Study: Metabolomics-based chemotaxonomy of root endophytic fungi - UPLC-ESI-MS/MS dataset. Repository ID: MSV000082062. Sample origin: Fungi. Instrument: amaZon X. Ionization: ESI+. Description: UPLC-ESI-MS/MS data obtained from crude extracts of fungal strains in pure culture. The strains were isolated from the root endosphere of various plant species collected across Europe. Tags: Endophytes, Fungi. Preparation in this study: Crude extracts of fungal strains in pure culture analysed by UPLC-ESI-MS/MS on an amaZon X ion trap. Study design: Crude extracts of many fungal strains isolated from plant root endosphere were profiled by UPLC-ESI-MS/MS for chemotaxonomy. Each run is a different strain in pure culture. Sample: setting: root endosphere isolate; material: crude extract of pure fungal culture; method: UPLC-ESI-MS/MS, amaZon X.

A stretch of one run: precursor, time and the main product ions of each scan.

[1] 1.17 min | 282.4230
m/z	интенсивность
109.100	0.09
111.121	0.12
123.150	0.13
135.129	0.16
149.109	0.19
163.150	0.22
226.037	0.35
247.248	0.85
263.089	0.13
265.229	1.00

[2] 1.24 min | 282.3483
m/z	интенсивность
135.061	0.15
149.151	0.23
163.109	0.23
226.055	0.25
245.154	0.17
247.234	1.00
248.250	0.17
263.234	0.31
265.237	0.92
266.327	0.13

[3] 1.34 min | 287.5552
m/z	интенсивность
123.117	0.14
159.162	0.11
161.093	0.11
175.109	0.32
189.105	0.12
203.144	0.27
213.171	0.20
227.130	0.11
269.185	1.00
270.253	0.14

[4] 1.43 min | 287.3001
m/z	интенсивность
123.145	0.16
161.084	0.41
175.135	0.51
189.104	0.12
203.173	0.22
213.179	0.21
231.134	0.14
268.106	0.13
269.167	1.00
270.193	0.17

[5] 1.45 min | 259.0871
m/z	интенсивность
103.143	0.23
149.070	0.15
173.089	0.20
173.934	1.00
201.162	0.14
212.959	0.16
239.055	0.46
240.082	0.55
241.073	0.28
257.241	0.17

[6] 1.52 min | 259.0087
m/z	интенсивность
147.028	0.22
173.973	1.00
177.038	0.24
183.116	0.21
199.197	0.29
215.178	0.24
227.990	0.22
230.177	0.20
240.097	0.28
241.138	0.32

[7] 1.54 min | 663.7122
m/z	интенсивность
495.281	0.25
496.223	0.12
551.279	0.83
552.278	0.33
553.212	0.10
607.312	1.00
607.635	0.06
608.281	0.26
615.938	0.07
645.177	0.07

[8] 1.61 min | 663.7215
m/z	интенсивность
495.206	0.39
496.270	0.22
497.232	0.10
551.332	0.76
552.297	0.29
553.418	0.05
602.918	0.05
607.322	1.00
608.327	0.19
618.784	0.10

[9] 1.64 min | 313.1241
m/z	интенсивность
253.118	0.72
254.241	0.53
255.000	0.59
257.138	1.00
267.948	0.68
283.252	0.67
285.113	0.60
293.108	0.88
295.218	0.57
297.153	0.58

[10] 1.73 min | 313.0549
m/z	интенсивность
191.088	0.76
212.097	0.46
247.273	0.49
254.060	0.45
257.209	1.00
268.184	0.51
271.211	0.48
295.173	0.94
296.234	0.46
297.194	0.98

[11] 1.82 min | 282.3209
m/z	интенсивность
121.093	0.15
135.155	0.15
149.169	0.22
163.119	0.21
225.975	0.18
237.054	0.18
245.214	0.17
247.234	1.00
263.124	0.19
265.239	0.84

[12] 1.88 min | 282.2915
m/z	интенсивность
135.108	0.18
149.162	0.25
163.057	0.14
177.139	0.23
226.071	0.21
245.220	0.17
247.202	0.84
248.205	0.15
263.253	0.42
265.221	1.00

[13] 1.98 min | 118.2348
m/z	интенсивность
100.142	1.00

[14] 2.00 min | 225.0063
m/z	интенсивность
100.123	0.52
104.116	0.34
135.136	0.33
188.772	0.43
190.991	0.28
200.794	0.52
203.022	0.40
205.217	1.00
206.101	0.43
206.961	0.36

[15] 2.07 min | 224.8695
m/z	интенсивность
100.040	0.59
137.150	0.53
159.019	0.29
162.990	0.27
165.141	0.50
182.179	0.41
192.897	0.32
205.048	0.68
206.107	0.63
207.149	1.00

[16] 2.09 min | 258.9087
m/z	интенсивность
103.096	0.39
173.942	1.00
187.065	0.28
191.060	0.26
198.038	0.24
212.966	0.24
222.230	0.54
230.210	0.32
241.139	0.28
241.848	0.25

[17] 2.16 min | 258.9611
m/z	интенсивность
103.109	0.75
104.114	0.60
135.147	0.58
147.063	0.62
173.895	0.86
187.110	1.00
213.086	0.62
235.735	0.73
240.090	0.79
257.188	0.56

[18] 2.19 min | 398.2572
m/z	интенсивность
271.138	0.53
283.273	1.00
300.050	0.32
310.039	0.80
311.084	0.43
351.801	0.36
363.270	0.33
378.419	0.33
379.244	0.46
379.796	0.32

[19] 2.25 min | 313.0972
m/z	интенсивность
109.147	0.76
135.056	0.88
172.184	0.65
219.220	0.65
247.191	0.82
265.104	0.78
267.064	0.65
277.139	0.68
290.791	1.00
297.157	0.85

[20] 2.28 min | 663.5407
m/z	интенсивность
495.274	0.33
496.271	0.26
551.312	0.92
552.286	0.27
607.279	1.00
608.344	0.38
609.335	0.08
616.582	0.06
643.616	0.07
644.531	0.06

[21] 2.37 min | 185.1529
m/z	интенсивность
123.073	0.12
127.085	0.07
136.980	0.21
141.972	1.00
143.834	0.07
149.115	0.11
159.884	0.36
165.028	0.94
166.079	0.12
167.214	0.09

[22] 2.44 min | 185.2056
m/z	интенсивность
137.073	0.20
140.948	0.13
141.960	1.00
143.938	0.07
159.837	0.14
160.038	0.08
160.897	0.07
165.090	0.38
166.959	0.13
167.190	0.06

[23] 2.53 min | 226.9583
m/z	интенсивность
114.128	0.29
137.022	0.16
143.109	0.10
151.052	0.11
164.995	0.22
185.085	0.28
189.203	0.11
191.106	0.11
207.087	0.11
209.072	1.00

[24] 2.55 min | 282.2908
m/z	интенсивность
121.118	0.09
135.139	0.10
149.100	0.16
163.092	0.12
165.149	0.10
177.159	0.25
226.090	0.22
247.247	1.00
263.141	0.26
265.211	0.68

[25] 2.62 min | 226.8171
m/z	интенсивность
100.080	0.73
109.084	0.26
134.996	0.36
167.053	0.30
179.053	0.36
191.120	0.26
194.898	0.22
203.835	0.20
207.058	0.50
209.112	1.00

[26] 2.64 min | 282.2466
m/z	интенсивность
123.136	0.14
135.096	0.15
149.091	0.23
165.190	0.13
177.148	0.13
226.095	0.29
247.217	1.00
248.233	0.13
263.164	0.17
265.201	0.63

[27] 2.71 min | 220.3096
m/z	интенсивность
123.146	0.15
141.015	0.07
161.108	0.28
162.078	0.08
164.021	0.11
171.960	0.06
192.178	0.06
200.960	0.80
202.084	1.00
203.928	0.09

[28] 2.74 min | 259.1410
m/z	интенсивность
103.127	0.34
109.112	0.24
173.952	1.00
203.234	0.28
211.053	0.22
231.063	0.33
235.800	0.27
239.147	0.45
240.006	0.21
240.995	0.27

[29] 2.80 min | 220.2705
m/z	интенсивность
145.029	0.08
160.046	0.11
161.027	0.24
174.897	0.08
200.146	0.11
201.063	1.00
201.900	0.12
202.104	0.27
203.146	0.07
209.936	0.08

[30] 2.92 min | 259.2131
m/z	интенсивность
135.156	0.34
173.944	1.00
183.052	0.24
215.205	0.29
216.946	0.22
230.057	0.20
235.740	0.53
240.055	0.36
241.773	0.26
241.975	0.23

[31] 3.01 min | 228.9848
m/z	интенсивность
114.077	0.11
133.053	0.11
151.166	0.09
165.120	0.09
166.959	0.10
191.087	0.15
193.003	0.19
197.032	0.22
209.136	1.00
226.905	0.11

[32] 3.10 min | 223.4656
m/z	интенсивность
119.111	0.27
151.124	0.32
161.049	0.16
163.133	0.27
164.081	0.36
172.987	0.28
177.201	0.17
191.062	1.00
203.203	0.24
205.078	0.81

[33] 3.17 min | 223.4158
m/z	интенсивность
121.121	0.13
147.095	0.12
151.118	0.33
163.059	0.12
164.189	0.26
177.147	0.11
179.152	0.36
191.071	1.00
205.100	0.55
207.043	0.13

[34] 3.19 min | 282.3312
m/z	интенсивность
107.110	0.11
135.171	0.11
149.191	0.21
151.150	0.12
163.187	0.22
219.029	0.12
226.037	0.38
247.225	0.84
263.054	0.20
265.236	1.00

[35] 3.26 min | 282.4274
m/z	интенсивность
149.062	0.16
163.088	0.17
177.170	0.17
226.068	0.30
237.044	0.15
247.208	0.73
248.188	0.24
264.071	0.13
265.210	1.00
266.194	0.17

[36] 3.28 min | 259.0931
m/z	интенсивность
173.971	1.00
179.038	0.19
187.168	0.37
211.037	0.20
226.053	0.21
228.972	0.36
239.132	0.58
240.048	0.18
241.000	0.24
257.305	0.26

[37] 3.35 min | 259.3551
m/z	интенсивность
121.106	0.14
173.986	0.72
187.098	0.16
190.123	0.21
197.064	1.00
200.192	0.14
232.140	0.16
239.065	0.18
240.091	0.30
241.041	0.13

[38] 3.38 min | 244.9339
m/z	интенсивность
120.081	0.20
172.947	0.11
180.887	0.15
185.067	0.49
195.046	1.00
213.086	0.34
217.157	0.12
225.071	0.40
226.232	0.14
227.066	0.73

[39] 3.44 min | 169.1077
m/z	интенсивность
138.992	0.51
149.123	1.00
167.053	0.38

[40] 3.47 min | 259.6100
m/z	интенсивность
148.179	0.13
173.945	1.00
186.991	0.12
196.978	0.12
223.076	0.20
223.987	0.12
230.156	0.25
230.997	0.13
240.914	0.25
241.115	0.24

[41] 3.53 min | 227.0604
m/z	интенсивность
155.075	0.07
179.233	0.07
181.193	0.06
183.040	1.00
189.071	0.07
194.978	0.06
207.083	0.14
208.052	0.06
208.794	0.05
209.106	0.49

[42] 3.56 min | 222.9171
m/z	интенсивность
151.094	1.00
161.140	0.10
163.110	0.26
164.099	0.16
173.059	0.20
187.153	0.31
191.038	0.36
193.042	0.39
203.215	0.12
205.082	0.51

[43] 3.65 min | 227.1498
m/z	интенсивность
100.075	0.69
113.126	0.20
153.073	0.21
164.987	0.33
167.065	0.29
181.092	0.62
183.161	0.44
195.063	1.00
207.035	0.40
209.115	0.47

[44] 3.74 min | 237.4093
m/z	интенсивность
108.001	0.05
118.054	1.00
150.016	0.08
159.154	0.04
173.129	0.05
177.020	0.09
177.990	0.03
195.035	0.20
201.120	0.21
219.126	0.16

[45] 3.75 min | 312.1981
m/z	интенсивность
117.114	0.07
145.038	0.71
146.027	0.07
175.069	0.06
177.026	1.00
178.044	0.11
188.016	0.62
268.031	0.04
293.114	0.03
295.079	0.05

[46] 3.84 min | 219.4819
m/z	интенсивность
119.131	0.04
131.076	0.04
133.077	0.06
145.123	0.10
159.143	0.15
173.085	0.09
175.135	0.11
177.162	0.28
199.097	0.03
201.105	1.00

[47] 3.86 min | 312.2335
m/z	интенсивность
145.047	1.00
177.048	0.85
177.997	0.17
188.011	0.62
189.053	0.16
239.172	0.29
267.060	0.22
292.232	0.18
293.107	0.23
293.988	0.16

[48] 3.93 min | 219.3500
m/z	интенсивность
119.001	0.08
131.058	0.05
145.150	0.06
159.136	0.22
163.065	0.04
173.058	0.14
177.156	0.34
199.066	0.04
199.907	0.03
201.143	1.00

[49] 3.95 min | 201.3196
m/z	интенсивность
100.110	0.25
149.106	0.18
155.020	0.81
158.923	1.00
159.113	0.11
159.973	0.14
167.051	0.11
176.931	0.13
181.044	0.14
183.077	0.12

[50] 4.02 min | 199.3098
m/z	интенсивность
100.046	0.23
121.144	0.12
125.116	0.38
148.871	0.22
149.110	0.19
153.053	1.00
158.970	0.21
167.042	0.15
169.081	0.36
181.051	0.17

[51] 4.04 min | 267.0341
m/z	интенсивность
111.139	0.22
139.048	0.13
205.094	0.47
207.069	0.09
221.099	0.23
223.083	0.32
225.074	0.10
235.111	0.11
247.106	0.09
249.082	1.00

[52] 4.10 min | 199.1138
m/z	интенсивность
100.116	0.43
118.067	0.32
119.104	0.45
123.114	0.39
147.048	0.35
151.094	1.00
152.960	0.42
161.109	0.28
169.175	0.37
179.038	0.27

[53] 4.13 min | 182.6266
m/z	интенсивность
117.834	0.90
136.999	1.00
152.990	0.27
163.104	0.69

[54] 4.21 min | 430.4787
m/z	интенсивность
169.092	0.30
193.104	0.41
209.109	0.35
234.076	1.00
267.114	0.84
384.379	0.30
398.326	0.96
412.279	0.72
413.259	0.65
415.289	0.31

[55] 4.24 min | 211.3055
m/z	интенсивность
123.051	0.98
137.056	0.34
148.985	0.35
151.101	0.64
165.092	1.00
167.059	0.83
175.117	0.85
191.051	0.50
191.824	0.42
193.057	0.91

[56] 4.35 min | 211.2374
m/z	интенсивность
107.140	0.17
123.084	0.16
149.089	0.20
162.053	0.14
165.166	0.27
167.095	0.17
176.995	0.20
191.088	0.81
192.006	1.00
193.047	0.42

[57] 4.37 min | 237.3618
m/z	интенсивность
118.059	0.76
138.992	0.04
149.988	0.05
159.047	0.11
177.058	0.07
191.076	0.05
195.061	1.00
209.095	0.08
217.148	0.04
219.066	0.09

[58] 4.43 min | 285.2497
m/z	интенсивность
139.068	0.14
169.122	0.19
183.081	1.00
195.060	0.77
197.067	0.41
205.090	0.15
207.121	0.22
221.107	0.12
225.113	0.73
267.099	0.63

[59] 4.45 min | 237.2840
m/z	интенсивность
118.062	1.00
123.079	0.04
149.984	0.11
175.115	0.04
177.044	0.12
177.893	0.04
181.118	0.11
195.022	0.36
217.106	0.18
219.068	0.13

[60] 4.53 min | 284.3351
m/z	интенсивность
139.067	0.17
169.086	0.09
183.077	0.14
195.071	0.18
197.062	0.09
225.117	0.13
237.082	1.00
253.106	0.16
265.039	0.16
267.083	0.13
